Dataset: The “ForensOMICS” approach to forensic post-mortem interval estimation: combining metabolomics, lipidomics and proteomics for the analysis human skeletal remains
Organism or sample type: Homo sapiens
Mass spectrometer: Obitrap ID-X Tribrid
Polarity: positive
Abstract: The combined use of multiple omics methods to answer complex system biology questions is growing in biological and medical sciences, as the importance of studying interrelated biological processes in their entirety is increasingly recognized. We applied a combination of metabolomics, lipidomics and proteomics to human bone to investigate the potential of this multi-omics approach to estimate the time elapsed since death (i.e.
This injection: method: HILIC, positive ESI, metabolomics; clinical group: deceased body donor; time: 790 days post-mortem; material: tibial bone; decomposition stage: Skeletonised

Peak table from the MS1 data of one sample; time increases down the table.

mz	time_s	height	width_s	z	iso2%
367.1585	157	9.1e4	3	-	-
364.1856	157	8.4e4	10	-	-
279.1587	157	8.2e4	18	-	-
184.9852	157	7.9e4	18	-	-
568.3995	157	7.4e4	4	-	-
844.0837	157	7.3e4	10	-	-
254.1494	157	7.3e4	6	-	-
524.7079	157	6.8e4	4	-	-
640.7381	157	6.7e4	8	-	-
229.1541	157	6.5e4	4	-	-
124.0754	157	6.4e4	8	-	-
809.4936	158	3.1e5	5	2	-
821.5110	158	1.9e5	6	-	-
414.7616	158	1.4e5	5	-	-
301.1866	158	1.1e5	7	-	-
323.1693	158	1.0e5	6	-	-
872.5410	159	1.7e5	5	1	-
797.4761	159	1.2e5	10	-	-
829.5180	159	9.3e4	3	-	-
294.1423	159	7.2e4	5	-	-
641.3862	159	6.5e4	4	-	-
188.2006	160	3.3e5	3	1	-
516.3009	160	1.4e5	5	1	-
436.7748	160	8.1e4	3	-	-
191.0812	160	7.9e4	5	-	-
270.0944	160	7.6e4	3	-	-
316.1863	160	2.4e5	5	-	-
648.3795	160	2.1e5	5	1	-
604.3531	160	1.9e5	5	1	-
560.3268	160	1.9e5	5	1	-
692.4056	160	1.8e5	5	1	-
338.1683	160	1.7e5	5	-	-
298.1756	160	1.4e5	8	-	-
472.2751	160	9.8e4	5	-	-
486.4052	160	9.6e4	3	-	-
424.2193	160	8.7e4	7	-	-
248.1125	160	7.4e4	4	-	-
242.1495	161	2.5e5	5	-	-
182.1900	161	1.8e5	4	-	-
115.0499	161	1.1e5	4	-	-
